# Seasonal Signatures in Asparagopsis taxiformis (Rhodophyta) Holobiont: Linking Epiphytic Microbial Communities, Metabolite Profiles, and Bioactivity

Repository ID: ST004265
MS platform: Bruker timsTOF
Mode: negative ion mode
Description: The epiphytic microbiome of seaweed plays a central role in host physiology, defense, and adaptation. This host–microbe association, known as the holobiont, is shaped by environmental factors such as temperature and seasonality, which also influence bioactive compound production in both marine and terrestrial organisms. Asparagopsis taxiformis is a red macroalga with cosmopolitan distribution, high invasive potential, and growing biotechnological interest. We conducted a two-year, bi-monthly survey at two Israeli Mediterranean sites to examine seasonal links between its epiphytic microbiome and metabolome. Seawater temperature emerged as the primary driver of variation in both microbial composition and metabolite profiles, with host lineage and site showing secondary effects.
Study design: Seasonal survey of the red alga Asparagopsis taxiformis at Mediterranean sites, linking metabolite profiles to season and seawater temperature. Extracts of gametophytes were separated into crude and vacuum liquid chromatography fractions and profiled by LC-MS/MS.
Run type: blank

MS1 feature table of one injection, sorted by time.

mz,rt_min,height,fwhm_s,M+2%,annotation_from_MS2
726.260,10.32,2.2e3,7,-,
353.343,10.42,8.4e3,15,-,
351.203,10.42,3.2e3,113,-,
832.324,10.45,4.0e3,37,-,
818.309,10.45,3.9e3,30,-,
556.269,10.45,1.6e3,77,-,
375.294,10.48,9.3e4,88,-,
165.041,10.48,1.9e4,8,-,
239.060,10.48,9.2e3,8,-,
313.079,10.48,9.1e3,8,-,
387.098,10.48,7.4e3,8,-,
377.295,10.48,5.7e3,83,-,
773.542,10.51,9.8e4,19,13,
787.558,10.51,8.9e4,19,14,
654.303,10.51,6.1e4,8,6,
484.306,10.51,4.0e4,8,-,
763.514,10.51,3.0e4,21,40,
359.015,10.51,3.5e3,11,-,
935.415,10.51,2.3e3,17,69,
949.430,10.51,2.2e3,17,-,
727.537,10.54,1.3e4,21,15,
821.543,10.54,1.1e4,48,-,
835.558,10.54,1.0e4,41,-,
811.513,10.54,3.8e3,50,-,
297.280,10.54,3.2e3,26,-,
389.310,10.61,1.6e5,101,7,
644.548,10.61,3.5e3,19,-,
329.289,10.64,1.6e5,45,5,
598.542,10.64,6.9e3,19,-,
634.518,10.64,4.3e3,17,56,
452.018,10.64,2.9e3,9,-,
736.290,10.64,2.7e3,7,-,
174.077,10.64,2.5e3,42,-,
692.268,10.64,2.3e3,13,-,
466.034,10.64,2.3e3,7,-,
601.355,10.64,2.1e3,41,-,
523.340,10.64,1.7e3,41,-,
719.852,10.64,1.7e3,13,-,
485.272,10.67,4.8e3,66,-,
718.909,10.67,2.0e3,13,-,
719.984,10.67,1.7e3,11,-,
1003.656,10.67,1.7e3,7,-,
312.291,10.70,3.4e5,17,3,
423.028,10.70,5.8e4,17,-,
551.363,10.70,3.0e4,46,-,
638.289,10.70,6.5e3,17,-,
710.265,10.70,6.4e3,15,38,
822.546,10.70,5.9e3,53,-,
515.282,10.70,5.7e3,38,-,
328.286,10.70,5.4e3,17,-,
734.310,10.70,5.2e3,18,-,
647.307,10.70,5.0e3,36,-,
479.306,10.70,4.8e3,51,-,
719.551,10.70,4.1e3,22,-,
728.638,10.70,3.3e3,46,-,
157.124,10.70,3.0e3,50,-,
719.491,10.70,2.8e3,20,-,
765.556,10.70,2.5e3,40,-,
719.744,10.70,2.4e3,9,-,
719.105,10.70,2.2e3,13,-,
718.831,10.70,2.1e3,13,-,
719.779,10.70,1.9e3,13,-,
665.317,10.70,1.9e3,44,-,
704.938,10.70,1.9e3,11,-,
658.337,10.70,1.8e3,44,-,
738.220,10.70,1.8e3,9,-,
129.056,10.70,1.8e3,61,-,
669.605,10.70,1.8e3,35,-,
704.704,10.70,1.8e3,9,-,
720.039,10.70,1.7e3,11,-,
199.171,10.70,1.7e3,43,-,
719.880,10.70,1.7e3,11,-,
618.283,10.70,1.7e3,9,-,
718.656,10.70,1.7e3,13,-,
705.210,10.70,1.7e3,11,-,
718.315,10.73,1.2e6,17,6,
704.300,10.73,1.0e6,17,5,
694.271,10.73,2.3e5,15,35,
509.362,10.73,2.0e5,41,46,
533.407,10.73,1.4e5,60,14,
677.550,10.73,7.8e4,37,52,
641.574,10.73,3.0e4,44,20,
409.012,10.73,2.1e4,19,-,
598.276,10.73,2.0e4,17,-,
648.312,10.73,1.5e4,11,10,
658.293,10.73,1.2e4,17,-,
668.319,10.73,1.1e4,11,-,
597.369,10.73,1.1e4,44,22,
662.329,10.73,9.7e3,11,-,
569.329,10.73,8.7e3,23,45,
578.269,10.73,8.3e3,17,-,
705.580,10.73,8.1e3,31,34,
840.478,10.73,6.1e3,35,-,
525.311,10.73,5.4e3,81,-,
740.641,10.73,5.0e3,38,-,
682.334,10.73,4.5e3,11,-,
611.384,10.73,3.8e3,47,-,
719.605,10.73,3.7e3,24,-,
501.417,10.73,3.3e3,60,-,
443.142,10.73,3.1e3,54,-,
517.281,10.73,3.0e3,45,-,
737.470,10.73,2.8e3,43,-,
731.437,10.73,2.7e3,40,67,
121.030,10.73,2.7e3,46,-,
719.202,10.73,2.1e3,11,-,
722.301,10.73,2.1e3,16,-,
719.133,10.73,2.0e3,15,-,
719.039,10.73,2.0e3,11,-,
455.272,10.73,2.0e3,80,-,
740.218,10.73,2.0e3,11,-,
797.552,10.73,1.9e3,38,-,
812.517,10.73,1.9e3,52,-,
840.549,10.73,1.9e3,25,-,
718.758,10.73,1.9e3,13,-,
1025.697,10.73,1.8e3,7,-,
719.949,10.73,1.8e3,9,-,
705.138,10.73,1.8e3,9,-,
171.139,10.73,1.7e3,66,-,
705.185,10.73,1.7e3,13,-,
720.021,10.73,1.7e3,7,-,
473.386,10.76,2.4e5,66,12,
533.352,10.76,7.8e4,46,18,
701.595,10.76,7.6e4,47,23,
587.340,10.76,6.0e4,41,51,
653.460,10.76,2.4e4,34,51,
593.374,10.76,2.1e4,55,22,
611.330,10.76,1.4e4,48,29,
716.600,10.76,9.4e3,46,71,
677.450,10.76,8.6e3,43,32,
821.647,10.76,8.5e3,38,61,
581.359,10.76,6.2e3,78,-,
850.506,10.76,6.0e3,38,-,
409.312,10.76,5.6e3,6,-,
539.327,10.76,4.3e3,53,-,
653.537,10.76,3.8e3,38,-,
755.528,10.76,3.2e3,33,59,
721.500,10.76,2.9e3,39,95,
561.438,10.76,2.8e3,53,-,
845.637,10.76,2.8e3,40,-,
713.426,10.76,2.2e3,20,-,
719.064,10.76,1.9e3,13,-,
852.517,10.76,1.7e3,26,-,
755.426,10.76,1.7e3,29,-,
434.309,10.79,3.2e4,7,-,
239.078,10.79,2.8e4,88,13,
552.365,10.79,1.2e4,52,-,
680.620,10.79,1.2e4,39,-,
417.341,10.79,7.2e3,79,-,
357.320,10.79,5.7e3,44,-,
804.501,10.79,4.6e3,35,25,
732.296,10.79,4.5e3,9,-,
727.629,10.79,4.5e3,41,-,
419.152,10.79,4.2e3,81,51,
343.021,10.79,4.0e3,7,-,
657.335,10.79,3.6e3,46,-,
842.482,10.79,3.0e3,33,-,
585.361,10.79,2.8e3,67,-,
553.312,10.79,2.7e3,47,-,
555.310,10.79,2.6e3,47,-,
487.269,10.79,2.4e3,64,-,
383.175,10.79,2.4e3,97,-,
486.273,10.79,2.2e3,54,-,
671.351,10.79,1.7e3,36,-,
654.303,10.82,7.1e4,8,5,
365.165,10.82,1.3e4,81,18,
509.262,10.82,5.7e3,124,34,
614.359,10.82,5.0e3,90,24,
864.522,10.82,4.7e3,32,-,
537.393,10.82,3.8e3,49,46,
841.482,10.82,2.9e3,33,-,
763.579,10.82,2.8e3,67,-,
633.288,10.82,2.5e3,58,-,
171.103,10.82,1.6e3,64,-,
162.983,10.85,2.0e4,7,-,
534.304,10.85,6.1e3,12,-,
732.331,10.85,4.6e3,26,-,
746.346,10.85,4.1e3,26,-,
299.045,10.85,3.1e3,74,-,
735.528,10.85,2.5e3,64,-,
631.290,10.85,2.5e3,45,-,
767.623,10.85,2.2e3,7,-,
671.296,10.85,1.8e3,33,-,
451.453,10.85,1.7e3,43,-,
418.344,10.88,2.4e3,86,-,
612.385,10.88,1.9e3,45,-,
449.295,10.90,6.6e4,94,-,
476.387,10.90,7.4e3,63,-,
547.423,10.90,6.8e3,85,-,
403.325,10.90,5.3e3,91,-,
397.333,10.90,3.6e3,8,-,
411.170,10.90,1.8e3,93,-,
773.634,10.90,1.8e3,41,-,
640.525,10.90,1.6e3,37,-,
579.358,10.93,3.2e4,76,-,
161.101,10.93,5.8e3,44,-,
620.485,10.93,5.3e3,77,-,
182.989,10.93,4.8e3,228,-,
307.196,10.93,3.7e3,64,-,
340.323,10.93,1.7e3,18,-,
785.670,10.95,2.5e4,60,30,
306.200,10.95,9.4e3,71,-,
761.579,10.95,6.1e3,66,-,
172.843,10.95,3.4e3,59,-,
851.510,10.95,3.2e3,35,-,
555.267,10.95,3.1e3,92,-,
760.621,10.95,2.9e3,53,-,
214.835,10.95,2.7e3,139,-,
536.384,10.95,2.7e3,72,-,
343.268,10.95,1.8e3,85,-,
519.391,10.97,3.1e5,93,-,
484.306,10.97,3.3e4,8,-,
729.627,10.97,4.8e3,46,-,
639.521,10.97,3.7e3,39,-,
359.015,10.97,2.9e3,17,-,
363.185,10.97,2.2e3,105,-,
302.988,10.97,2.1e3,10,-,
696.615,10.97,2.1e3,29,-,
174.841,10.97,2.0e3,47,-,
170.845,10.97,1.9e3,52,-,
365.219,10.97,1.7e3,31,-,
692.378,10.97,1.7e3,13,-,
831.676,11.01,9.5e3,71,32,
726.626,11.01,9.0e3,40,-,
165.041,11.01,3.3e3,9,-,
759.618,11.01,3.2e3,62,-,
100.934,11.01,2.9e3,122,-,
320.998,11.01,2.4e3,14,-,
239.061,11.01,2.2e3,10,-,
288.779,11.01,2.0e3,25,-,
130.944,11.01,1.8e3,40,-,
126.905,11.04,1.5e5,130,-,
617.483,11.04,7.6e4,78,21,
282.281,11.04,4.7e4,10,-,
774.546,11.04,2.4e4,16,-,
580.360,11.04,1.4e4,80,-,
672.274,11.04,1.3e4,10,-,
549.384,11.04,4.6e3,73,-,
708.251,11.04,2.3e3,26,-,
117.929,11.04,2.3e3,77,-,
582.359,11.04,2.2e3,82,-,
540.329,11.04,1.8e3,48,-,
686.309,11.07,3.0e5,11,5,
687.579,11.07,1.3e5,64,23,
700.325,11.07,1.2e5,10,6,
676.279,11.07,2.8e4,11,32,
516.288,11.07,1.3e4,11,-,
715.610,11.07,7.9e3,64,-,
640.303,11.07,7.6e3,11,-,
663.488,11.07,6.4e3,86,29,
476.276,11.07,6.3e3,10,-,
496.282,11.07,5.4e3,11,-,
723.455,11.07,4.3e3,70,-,
762.581,11.07,4.3e3,66,-,
380.714,11.07,4.3e3,42,-,
680.319,11.07,3.2e3,14,-,
556.303,11.07,3.0e3,14,-,
391.021,11.07,2.9e3,11,-,
405.038,11.07,2.6e3,8,-,
703.299,11.07,2.6e3,14,-,
666.303,11.07,2.5e3,18,-,
536.296,11.07,2.0e3,7,-,
311.118,11.07,1.9e3,66,-,
232.925,11.07,1.7e3,39,-,
237.099,11.07,1.6e3,30,-,
216.833,11.10,5.3e3,134,-,
141.017,11.10,3.9e3,45,-,
456.271,11.10,2.2e3,9,-,
626.573,11.10,2.1e3,19,-,
672.578,11.10,1.8e3,20,-,
674.288,11.12,2.8e3,16,-,
127.002,11.14,4.5e3,62,-,
221.067,11.14,3.4e3,77,-,
172.911,11.14,2.4e3,59,-,
536.384,11.16,2.0e3,13,-,
708.615,11.16,2.0e3,36,-,
680.376,11.16,1.9e3,14,-,
548.425,11.19,3.2e3,82,-,
381.374,11.19,2.5e3,27,-,
634.294,11.19,1.9e3,5,-,
662.550,11.19,1.7e3,14,-,
799.558,11.21,5.1e4,14,15,
813.573,11.21,3.7e4,14,16,
789.529,11.21,1.7e4,15,46,
311.296,11.21,8.7e3,7,-,
753.552,11.21,6.3e3,16,25,
584.527,11.21,3.3e3,18,-,
692.263,11.21,2.0e3,5,-,
529.463,11.23,3.3e3,30,-,
649.505,11.23,1.8e3,18,-,
325.010,11.24,3.7e3,7,-,
434.309,11.26,2.4e4,6,-,
343.021,11.26,4.2e3,8,-,
337.311,11.26,2.7e3,5,-,
574.498,11.26,2.0e3,18,-,
144.965,11.26,2.0e3,195,-,
638.308,11.26,1.9e3,7,-,
642.537,11.29,2.5e3,19,-,
102.957,11.29,1.9e3,23,-,
796.459,11.29,1.8e3,13,-,
849.573,11.31,8.2e3,17,18,
652.564,11.31,4.0e3,14,-,
536.319,11.31,2.8e3,7,-,
668.319,11.33,1.3e4,12,-,
863.589,11.33,5.9e3,17,26,
839.544,11.33,3.9e3,16,51,
662.328,11.33,2.4e3,11,-,
666.580,11.33,2.2e3,13,-,
666.239,11.35,5.6e3,12,39,
682.334,11.35,4.4e3,17,-,
690.284,11.37,5.3e4,13,6,
676.271,11.37,3.7e4,14,-,
284.260,11.37,2.1e4,12,-,
254.250,11.37,2.7e3,7,-,
658.278,11.40,2.7e4,9,-,
672.294,11.42,1.1e4,8,-,
648.249,11.42,2.5e3,8,-,
640.303,11.44,4.7e3,13,-,
686.309,11.46,1.2e5,13,-,
680.318,11.46,7.8e3,15,-,
666.303,11.46,6.0e3,14,-,
391.021,11.46,2.1e3,11,-,
700.325,11.48,5.2e4,15,6,
516.288,11.48,7.8e3,19,-,
678.277,11.48,6.3e3,15,-,
556.302,11.48,2.3e3,13,-,
405.037,11.48,1.8e3,10,-,
496.282,11.50,3.3e3,17,-,
476.276,11.52,4.0e3,17,-,
234.921,11.62,2.3e3,19,-,
174.954,11.62,2.3e3,20,-,
154.948,11.63,5.0e3,49,-,
172.958,11.63,4.8e3,22,-,
236.916,11.65,3.5e4,14,-,
239.912,11.65,3.0e3,13,-,
316.890,11.65,2.2e3,12,-,
320.881,11.65,1.7e3,9,-,
238.913,11.67,1.7e4,13,-,
240.908,11.67,3.9e3,14,-,
318.885,11.67,3.7e3,11,-,
376.857,11.67,3.5e3,11,-,
378.853,11.67,2.9e3,10,-,
374.861,11.67,2.1e3,12,-,
314.894,11.67,1.9e3,14,-,
237.916,11.69,5.8e3,13,-,
134.895,11.69,3.9e3,16,-,
178.945,11.71,5.6e3,13,-,
378.853,11.71,2.9e3,10,-,
134.973,11.71,2.4e3,36,-,
158.939,11.71,2.2e3,14,-,
298.879,11.71,2.1e3,6,-,
100.968,11.71,1.9e3,13,-,
180.941,11.72,3.1e3,12,-,
276.875,11.72,2.6e3,14,-,
525.211,11.72,2.1e3,11,-,
136.892,11.72,1.6e3,7,-,
176.950,11.74,4.0e3,17,-,
119.947,11.76,2.6e3,19,-,
156.955,11.76,1.9e3,11,-,
246.899,11.83,5.8e3,18,-,
180.927,11.83,2.7e3,23,-,
288.889,11.85,2.2e3,16,-,
352.863,11.87,6.4e3,20,-,
286.891,11.87,5.0e3,21,-,
392.856,11.89,4.6e3,20,-,
120.949,11.89,2.7e3,22,-,
354.860,11.91,2.3e3,17,-,
248.896,11.93,1.9e3,15,-,
118.952,11.95,6.9e3,21,-,
434.855,11.95,3.7e3,58,-,
116.973,11.95,2.6e3,26,-,
458.828,11.97,2.9e3,55,-,
498.821,11.97,1.8e3,20,-,
652.790,12.02,1.9e3,27,-,
373.886,12.04,2.3e3,44,-,
368.885,12.04,2.1e3,52,-,
145.971,12.04,2.0e3,18,-,
840.700,12.06,2.4e3,29,-,
428.854,12.06,2.0e3,48,-,
668.768,12.06,1.8e3,26,-,
546.826,12.09,5.4e3,34,-,
117.929,12.09,4.9e3,47,-,
310.878,12.09,4.1e3,55,-,
640.782,12.09,4.1e3,28,-,
401.371,12.09,1.9e3,24,-,
294.904,12.11,2.8e4,41,-,
206.950,12.11,1.5e4,57,-,
930.690,12.11,3.4e3,25,-,
522.807,12.11,3.3e3,33,-,
355.875,12.11,3.3e3,30,-,
540.821,12.11,2.5e3,44,-,
160.950,12.11,2.4e3,42,-,
758.753,12.11,2.1e3,26,-,
734.737,12.11,2.0e3,30,-,
732.754,12.11,1.8e3,22,-,
368.385,12.11,1.7e3,25,-,
331.895,12.11,1.6e3,24,-,
824.726,12.13,8.2e3,27,-,
718.763,12.13,7.1e3,25,-,
665.780,12.13,5.6e3,22,-,
140.978,12.13,4.1e3,50,-,
